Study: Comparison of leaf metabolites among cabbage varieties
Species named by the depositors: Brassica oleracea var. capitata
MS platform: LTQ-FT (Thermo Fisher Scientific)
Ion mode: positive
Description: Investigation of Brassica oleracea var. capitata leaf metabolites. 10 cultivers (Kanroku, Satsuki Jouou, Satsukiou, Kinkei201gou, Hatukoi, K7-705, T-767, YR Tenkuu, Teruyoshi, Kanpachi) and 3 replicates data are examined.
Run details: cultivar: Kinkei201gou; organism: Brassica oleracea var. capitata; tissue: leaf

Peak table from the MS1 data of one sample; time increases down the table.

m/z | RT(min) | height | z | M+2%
495.113 | 30.89 | 2.0e4 | - | -
1102.622 | 30.89 | 1.1e4 | - | -
1118.763 | 30.89 | 1.1e4 | - | -
493.116 | 30.92 | 1.5e4 | - | -
198.185 | 30.95 | 1.1e4 | - | -
469.347 | 30.99 | 1.1e4 | - | -
559.340 | 30.99 | 1.0e4 | - | -
266.232 | 31.02 | 4.9e4 | - | -
249.206 | 31.02 | 1.4e4 | - | -
269.809 | 31.02 | 1.2e4 | - | -
811.877 | 31.02 | 9.3e3 | - | -
551.351 | 31.06 | 3.1e4 | - | -
308.000 | 31.06 | 1.6e4 | - | -
812.419 | 31.06 | 1.5e4 | - | -
539.632 | 31.06 | 1.4e4 | - | -
309.997 | 31.06 | 1.3e4 | - | -
142.097 | 31.11 | 1.1e4 | - | -
315.092 | 31.11 | 8.8e3 | - | -
267.236 | 31.14 | 7.9e3 | - | -
612.289 | 31.18 | 1.2e4 | - | -
1146.754 | 31.28 | 1.2e4 | - | -
541.280 | 31.31 | 2.5e4 | - | -
545.944 | 31.31 | 1.1e4 | - | -
608.267 | 31.31 | 9.1e3 | - | -
609.234 | 31.31 | 7.9e3 | - | -
379.029 | 31.35 | 1.2e4 | - | -
1123.716 | 31.35 | 9.4e3 | - | -
376.020 | 31.35 | 8.5e3 | - | -
198.185 | 31.38 | 1.1e4 | - | -
1124.602 | 31.38 | 1.1e4 | - | -
1118.794 | 31.38 | 8.9e3 | - | -
381.035 | 31.41 | 3.5e4 | - | -
726.345 | 31.41 | 9.0e3 | - | -
551.351 | 31.45 | 2.6e4 | - | -
269.812 | 31.45 | 1.3e4 | - | -
819.415 | 31.45 | 1.1e4 | - | -
142.097 | 31.45 | 8.9e3 | - | -
269.815 | 31.52 | 1.0e4 | - | -
215.850 | 31.52 | 9.9e3 | - | -
380.022 | 31.55 | 2.3e4 | - | -
610.296 | 31.55 | 1.5e4 | - | -
1102.766 | 31.55 | 8.5e3 | - | -
381.035 | 31.58 | 2.8e4 | - | -
540.927 | 31.58 | 8.4e3 | - | -
378.039 | 31.62 | 4.9e4 | - | -
382.029 | 31.62 | 2.3e4 | - | -
811.877 | 31.62 | 8.5e3 | - | -
224.185 | 31.65 | 1.8e4 | - | -
1119.766 | 31.65 | 8.4e3 | - | -
380.037 | 31.69 | 1.9e4 | - | -
843.453 | 31.69 | 1.1e4 | - | -
810.954 | 31.69 | 8.9e3 | - | -
1120.657 | 31.69 | 8.3e3 | - | -
381.035 | 31.72 | 3.3e4 | - | -
541.281 | 31.72 | 2.9e4 | - | -
1104.704 | 31.72 | 1.2e4 | - | -
1126.686 | 31.75 | 1.1e4 | - | -
308.000 | 31.79 | 1.7e4 | - | -
309.997 | 31.79 | 1.5e4 | - | -
267.236 | 31.79 | 8.6e3 | - | -
1101.762 | 31.79 | 7.6e3 | - | -
641.270 | 31.86 | 1.6e4 | - | -
142.097 | 31.92 | 1.1e4 | - | -
239.212 | 31.92 | 8.7e3 | - | -
609.234 | 31.92 | 8.4e3 | - | -
468.237 | 31.96 | 5.3e4 | - | -
215.848 | 31.99 | 8.8e3 | - | -
1495.802 | 32.03 | 1.7e4 | - | -
610.296 | 32.03 | 1.4e4 | - | -
269.809 | 32.03 | 1.1e4 | - | -
811.902 | 32.03 | 9.8e3 | - | -
810.453 | 32.06 | 1.2e4 | - | -
611.287 | 32.09 | 4.8e4 | - | -
435.155 | 32.09 | 3.6e4 | - | -
452.181 | 32.09 | 2.8e4 | - | -
269.815 | 32.09 | 1.1e4 | - | -
686.483 | 32.09 | 8.1e3 | - | -
376.042 | 32.13 | 5.0e4 | - | -
551.853 | 32.13 | 1.7e4 | - | -
833.498 | 32.13 | 1.2e4 | - | -
707.434 | 32.13 | 8.5e3 | - | -
811.440 | 32.13 | 8.4e3 | - | -
931.428 | 32.16 | 2.8e4 | - | -
359.748 | 32.19 | 1.4e4 | - | -
1101.764 | 32.19 | 7.7e3 | - | -
378.039 | 32.23 | 4.9e4 | - | -
1004.499 | 32.23 | 3.2e4 | 1 | -
315.093 | 32.23 | 1.3e4 | - | -
224.185 | 32.26 | 1.7e4 | - | -
710.474 | 32.26 | 9.5e3 | - | -
249.206 | 32.33 | 2.0e4 | - | -
224.185 | 32.37 | 1.5e4 | - | -
811.902 | 32.37 | 9.9e3 | - | -
810.954 | 32.43 | 9.2e3 | - | -
539.623 | 32.47 | 1.7e4 | - | -
378.017 | 32.47 | 8.0e3 | - | -
695.465 | 32.50 | 1.1e4 | - | -
612.289 | 32.50 | 8.5e3 | - | -
382.029 | 32.53 | 2.4e4 | - | -
482.253 | 32.57 | 1.8e4 | - | -
224.185 | 32.57 | 1.5e4 | - | -
308.000 | 32.60 | 1.6e4 | - | -
142.097 | 32.60 | 1.1e4 | - | -
610.305 | 32.64 | 1.2e4 | - | -
541.281 | 32.67 | 2.9e4 | - | -
1147.754 | 32.67 | 1.1e4 | - | -
545.943 | 32.67 | 9.4e3 | - | -
1119.766 | 32.67 | 9.3e3 | - | -
249.206 | 32.70 | 1.7e4 | - | -
380.038 | 32.70 | 1.6e4 | - | -
379.043 | 32.70 | 9.4e3 | - | -
608.267 | 32.70 | 9.2e3 | - | -
381.035 | 32.74 | 3.2e4 | - | -
198.185 | 32.74 | 1.2e4 | - | -
850.544 | 32.77 | 2.8e4 | - | -
843.454 | 32.77 | 1.8e4 | - | -
1020.493 | 32.77 | 1.7e4 | - | -
579.270 | 32.77 | 9.2e3 | - | -
551.351 | 32.81 | 2.7e4 | - | -
612.208 | 32.81 | 2.6e4 | - | -
818.913 | 32.81 | 2.2e4 | - | -
539.618 | 32.81 | 1.2e4 | - | -
377.047 | 32.81 | 8.4e3 | - | -
812.420 | 32.84 | 1.3e4 | - | -
249.206 | 32.87 | 1.9e4 | - | -
308.000 | 32.87 | 1.5e4 | - | -
851.547 | 32.87 | 1.0e4 | - | -
239.211 | 32.87 | 7.6e3 | - | -
309.997 | 32.91 | 1.5e4 | - | -
1124.602 | 32.91 | 1.0e4 | - | -
609.234 | 32.91 | 9.4e3 | - | -
612.289 | 32.91 | 8.9e3 | - | -
695.464 | 32.94 | 1.2e4 | - | -
726.345 | 32.94 | 8.8e3 | - | -
380.041 | 32.98 | 1.0e4 | - | -
470.356 | 33.01 | 3.9e4 | - | -
266.232 | 33.05 | 5.0e4 | - | -
381.035 | 33.08 | 3.7e4 | - | -
378.017 | 33.08 | 9.3e3 | - | -
551.853 | 33.11 | 2.2e4 | - | -
269.812 | 33.11 | 1.2e4 | - | -
540.593 | 33.11 | 9.5e3 | - | -
811.903 | 33.11 | 8.2e3 | - | -
249.206 | 33.15 | 1.6e4 | - | -
539.626 | 33.15 | 1.4e4 | - | -
359.750 | 33.15 | 1.4e4 | - | -
1123.718 | 33.15 | 1.1e4 | - | -
728.366 | 33.15 | 1.1e4 | - | -
640.285 | 33.18 | 1.1e4 | - | -
610.273 | 33.22 | 2.0e4 | - | -
1140.573 | 33.22 | 7.8e3 | - | -
382.029 | 33.25 | 2.4e4 | - | -
559.340 | 33.25 | 9.0e3 | - | -
249.206 | 33.28 | 1.9e4 | - | -
309.997 | 33.28 | 1.4e4 | - | -
545.943 | 33.32 | 1.3e4 | - | -
1141.656 | 33.32 | 1.2e4 | - | -
142.097 | 33.32 | 1.1e4 | - | -
844.457 | 33.32 | 8.5e3 | - | -
224.185 | 33.35 | 1.7e4 | - | -
1104.705 | 33.35 | 1.4e4 | - | -
851.547 | 33.35 | 1.2e4 | - | -
381.035 | 33.39 | 3.2e4 | - | -
495.114 | 33.42 | 2.5e4 | - | -
608.267 | 33.42 | 1.0e4 | - | -
267.236 | 33.42 | 1.0e4 | - | -
378.039 | 33.45 | 4.9e4 | 1 | -
539.622 | 33.45 | 1.4e4 | - | -
625.275 | 33.48 | 2.5e4 | - | -
249.206 | 33.52 | 1.4e4 | - | -
269.814 | 33.55 | 1.1e4 | - | -
726.345 | 33.58 | 1.1e4 | - | -
611.263 | 33.58 | 9.4e3 | - | -
609.233 | 33.58 | 8.2e3 | - | -
359.751 | 33.62 | 1.3e4 | - | -
308.000 | 33.65 | 1.7e4 | - | -
834.912 | 33.72 | 9.9e3 | - | -
381.035 | 33.78 | 3.3e4 | - | -
780.553 | 33.78 | 1.2e4 | - | -
469.347 | 33.78 | 1.1e4 | - | -
727.363 | 33.81 | 5.0e4 | - | -
1118.794 | 33.81 | 9.9e3 | - | -
727.347 | 33.81 | 8.5e3 | - | -
316.282 | 33.84 | 5.3e4 | - | -
316.278 | 33.84 | 3.5e4 | - | -
382.029 | 33.84 | 2.5e4 | - | -
316.288 | 33.84 | 2.2e4 | - | -
540.621 | 33.84 | 7.9e3 | - | -
675.266 | 33.88 | 3.7e4 | - | -
811.903 | 33.88 | 1.3e4 | - | -
1124.600 | 33.88 | 1.3e4 | - | -
198.185 | 33.88 | 1.2e4 | - | -
493.117 | 33.91 | 1.8e4 | - | -
1146.752 | 33.94 | 1.4e4 | - | -
726.376 | 33.94 | 1.4e4 | - | -
640.286 | 33.97 | 8.5e3 | - | -
810.955 | 33.97 | 8.3e3 | - | -
470.357 | 34.01 | 3.2e4 | - | -
224.185 | 34.04 | 1.4e4 | - | -
811.878 | 34.04 | 8.1e3 | - | -
611.215 | 34.04 | 7.8e3 | - | -
382.029 | 34.07 | 2.0e4 | - | -
315.093 | 34.07 | 1.4e4 | - | -
1118.764 | 34.07 | 1.2e4 | - | -
1119.650 | 34.10 | 1.8e4 | - | -
1126.687 | 34.10 | 1.4e4 | - | -
308.000 | 34.14 | 2.0e4 | - | -
834.407 | 34.14 | 1.1e4 | - | -
541.281 | 34.17 | 2.6e4 | - | -
1119.764 | 34.17 | 1.1e4 | - | -
223.518 | 34.17 | 7.7e3 | - | -
811.401 | 34.20 | 2.4e4 | - | -
235.173 | 34.20 | 9.4e3 | - | -
697.479 | 34.24 | 1.0e4 | - | -
376.287 | 34.24 | 9.6e3 | - | -
266.232 | 34.31 | 4.4e4 | - | -
381.035 | 34.31 | 3.2e4 | - | -
1004.500 | 34.31 | 2.3e4 | 1 | -
812.419 | 34.31 | 1.6e4 | - | -
315.093 | 34.31 | 1.2e4 | - | -
1123.719 | 34.31 | 1.2e4 | - | -
728.366 | 34.31 | 1.2e4 | - | -
613.212 | 34.31 | 1.1e4 | - | -
249.206 | 34.34 | 1.6e4 | - | -
377.047 | 34.34 | 9.7e3 | - | -
810.956 | 34.34 | 7.7e3 | - | -
359.744 | 34.37 | 1.1e4 | - | -
727.329 | 34.37 | 9.1e3 | - | -
359.749 | 34.44 | 1.3e4 | - | -
626.278 | 34.44 | 8.5e3 | - | -
249.206 | 34.48 | 2.1e4 | - | -
1495.807 | 34.48 | 1.7e4 | - | -
380.037 | 34.48 | 1.6e4 | - | -
315.093 | 34.48 | 1.6e4 | - | -
710.474 | 34.48 | 1.1e4 | - | -
143.118 | 34.48 | 9.6e3 | - | -
545.943 | 34.51 | 1.4e4 | - | -
269.810 | 34.51 | 1.2e4 | - | -
1124.603 | 34.51 | 9.5e3 | - | -
609.236 | 34.51 | 9.0e3 | - | -
1124.723 | 34.51 | 8.9e3 | - | -
481.674 | 34.54 | 2.6e4 | - | -
601.349 | 34.54 | 1.1e4 | - | -
376.042 | 34.61 | 4.9e4 | - | -
926.468 | 34.61 | 3.6e4 | - | -
381.035 | 34.64 | 2.9e4 | - | -
382.029 | 34.64 | 2.5e4 | - | -
269.812 | 34.64 | 1.3e4 | - | -
379.045 | 34.64 | 1.0e4 | - | -
470.357 | 34.68 | 3.3e4 | - | -
931.430 | 34.68 | 2.7e4 | - | -
224.185 | 34.68 | 1.6e4 | - | -
640.286 | 34.68 | 9.8e3 | - | -
376.022 | 34.68 | 8.2e3 | - | -
728.522 | 34.71 | 1.4e4 | - | -
239.212 | 34.71 | 8.3e3 | - | -
1020.494 | 34.75 | 1.9e4 | - | -
726.376 | 34.78 | 1.1e4 | - | -
236.177 | 34.78 | 1.0e4 | - | -
1032.530 | 34.78 | 1.0e4 | - | -
727.510 | 34.78 | 8.3e3 | - | -
541.281 | 34.81 | 3.2e4 | - | -
309.997 | 34.81 | 1.5e4 | - | -
241.074 | 34.81 | 1.4e4 | - | -
810.453 | 34.81 | 1.1e4 | - | -
611.264 | 34.81 | 8.1e3 | - | -
142.097 | 34.85 | 9.7e3 | - | -
632.364 | 34.88 | 1.9e4 | - | -
223.514 | 34.88 | 1.3e4 | - | -
608.267 | 34.88 | 9.9e3 | - | -
811.902 | 34.91 | 1.3e4 | - | -
1119.766 | 34.91 | 7.8e3 | - | -
707.448 | 34.91 | 7.7e3 | - | -
228.196 | 34.95 | 4.7e4 | - | -
1141.657 | 34.95 | 1.8e4 | - | -
573.486 | 34.95 | 1.1e4 | - | -
597.326 | 34.95 | 1.1e4 | - | -
469.347 | 34.98 | 1.1e4 | - | -
671.464 | 34.98 | 8.9e3 | - | -
1218.771 | 34.98 | 7.6e3 | - | -
249.206 | 35.01 | 2.0e4 | - | -
724.459 | 35.01 | 8.3e3 | - | -
266.232 | 35.04 | 4.2e4 | - | -
389.111 | 35.04 | 8.8e3 | - | -
318.297 | 35.07 | 5.4e4 | - | -
318.293 | 35.07 | 4.0e4 | - | -
381.035 | 35.07 | 3.3e4 | - | -
610.273 | 35.07 | 1.4e4 | - | -
198.185 | 35.07 | 1.1e4 | - | -
376.020 | 35.07 | 7.8e3 | - | -
315.093 | 35.10 | 1.9e4 | - | -
540.604 | 35.10 | 1.5e4 | - | -
378.040 | 35.13 | 5.2e4 | - | -
309.997 | 35.13 | 1.6e4 | - | -
249.206 | 35.13 | 1.4e4 | - | -
266.232 | 35.17 | 4.1e4 | - | -
1118.763 | 35.17 | 9.4e3 | - | -
609.291 | 35.20 | 4.8e4 | - | -
726.345 | 35.20 | 1.1e4 | - | -
1104.704 | 35.23 | 1.1e4 | - | -
595.472 | 35.23 | 8.7e3 | - | -
308.000 | 35.27 | 2.1e4 | - | -
382.029 | 35.27 | 2.1e4 | - | -
609.235 | 35.27 | 8.6e3 | - | -
376.042 | 35.30 | 5.1e4 | - | -
551.853 | 35.30 | 2.1e4 | - | -
1032.529 | 35.30 | 1.6e4 | - | -
309.997 | 35.33 | 1.4e4 | - | -
1146.753 | 35.33 | 1.3e4 | - | -
1123.718 | 35.33 | 1.1e4 | - | -
1126.685 | 35.37 | 1.5e4 | - | -
381.035 | 35.40 | 3.6e4 | - | -
382.029 | 35.40 | 2.6e4 | - | -
315.093 | 35.40 | 1.6e4 | - | -
811.903 | 35.43 | 1.2e4 | - | -
249.206 | 35.53 | 1.8e4 | - | -
819.414 | 35.53 | 8.1e3 | - | -
810.398 | 35.57 | 5.5e4 | - | -
315.093 | 35.57 | 1.5e4 | - | -
269.811 | 35.60 | 1.2e4 | - | -
810.954 | 35.60 | 1.2e4 | - | -
640.286 | 35.60 | 1.1e4 | - | -
381.035 | 35.63 | 3.5e4 | - | -
1132.738 | 35.63 | 2.9e4 | - | -
834.503 | 35.63 | 7.5e3 | - | -
266.232 | 35.70 | 3.9e4 | - | -
308.000 | 35.70 | 2.0e4 | - | -
539.621 | 35.70 | 1.3e4 | - | -
1146.753 | 35.70 | 1.1e4 | - | -
224.185 | 35.77 | 1.7e4 | - | -
391.284 | 35.77 | 1.1e4 | - | -
469.347 | 35.77 | 1.1e4 | - | -
142.097 | 35.77 | 9.0e3 | - | -
693.449 | 35.80 | 2.1e4 | - | -
315.093 | 35.80 | 1.9e4 | - | -
376.021 | 35.80 | 1.0e4 | - | -
573.487 | 35.80 | 9.1e3 | - | -
198.185 | 35.87 | 1.2e4 | - | -
308.000 | 35.90 | 2.1e4 | - | -
1133.741 | 35.90 | 1.7e4 | - | -
694.387 | 35.90 | 1.5e4 | - | -
1118.764 | 35.90 | 1.2e4 | 1 | -
540.939 | 35.90 | 9.6e3 | - | -
659.363 | 35.94 | 5.5e4 | - | -
515.321 | 35.94 | 3.6e4 | - | -
541.615 | 35.94 | 1.4e4 | - | -
1124.724 | 35.94 | 8.7e3 | - | -
551.351 | 35.97 | 3.5e4 | - | -
677.362 | 35.97 | 2.1e4 | - | -
315.093 | 35.97 | 1.8e4 | - | -
677.389 | 35.97 | 1.5e4 | - | -
389.111 | 35.97 | 1.2e4 | - | -
324.207 | 35.97 | 1.0e4 | - | -
376.043 | 36.01 | 5.3e4 | - | -
383.367 | 36.01 | 1.5e4 | - | -
726.344 | 36.01 | 1.1e4 | - | -
540.956 | 36.01 | 8.3e3 | - | -
579.365 | 36.04 | 2.1e4 | - | -
728.366 | 36.04 | 1.3e4 | - | -
833.473 | 36.04 | 8.3e3 | - | -
308.000 | 36.11 | 2.0e4 | - | -
379.044 | 36.11 | 1.1e4 | - | -
381.035 | 36.14 | 3.4e4 | - | -
315.093 | 36.14 | 2.2e4 | - | -
609.291 | 36.18 | 4.2e4 | - | -
269.813 | 36.18 | 1.2e4 | - | -
223.519 | 36.18 | 1.2e4 | - | -
697.481 | 36.18 | 1.1e4 | - | -
1134.742 | 36.18 | 9.1e3 | - | -
811.905 | 36.21 | 1.6e4 | - | -
595.472 | 36.21 | 1.2e4 | - | -
835.520 | 36.21 | 1.0e4 | - | -
376.021 | 36.21 | 7.9e3 | - | -
726.378 | 36.24 | 9.3e3 | - | -
709.449 | 36.24 | 7.7e3 | - | -
727.327 | 36.28 | 9.0e3 | - | -
1118.646 | 36.31 | 2.4e4 | - | -
1121.730 | 36.31 | 1.7e4 | - | -
727.510 | 36.31 | 1.3e4 | - | -
685.450 | 36.31 | 9.6e3 | - | -
554.176 | 36.31 | 8.5e3 | - | -
249.206 | 36.34 | 3.2e4 | - | -
236.182 | 36.34 | 2.6e4 | - | -
780.554 | 36.34 | 1.6e4 | - | -
671.464 | 36.34 | 1.2e4 | - | -
1119.766 | 36.34 | 9.4e3 | - | -
709.468 | 36.34 | 8.0e3 | - | -
835.534 | 36.38 | 1.5e4 | - | -
608.267 | 36.38 | 9.5e3 | - | -
266.228 | 36.41 | 2.0e4 | - | -
601.349 | 36.41 | 1.1e4 | - | -
559.341 | 36.41 | 8.1e3 | - | -
249.206 | 36.44 | 6.0e4 | - | -
387.170 | 36.44 | 2.5e4 | - | -
790.339 | 36.44 | 1.5e4 | - | -
271.188 | 36.44 | 1.3e4 | - | -
280.248 | 36.44 | 1.3e4 | - | -
249.201 | 36.44 | 8.4e3 | - | -
621.353 | 36.47 | 4.5e4 | 1 | -
418.222 | 36.47 | 4.3e4 | - | -
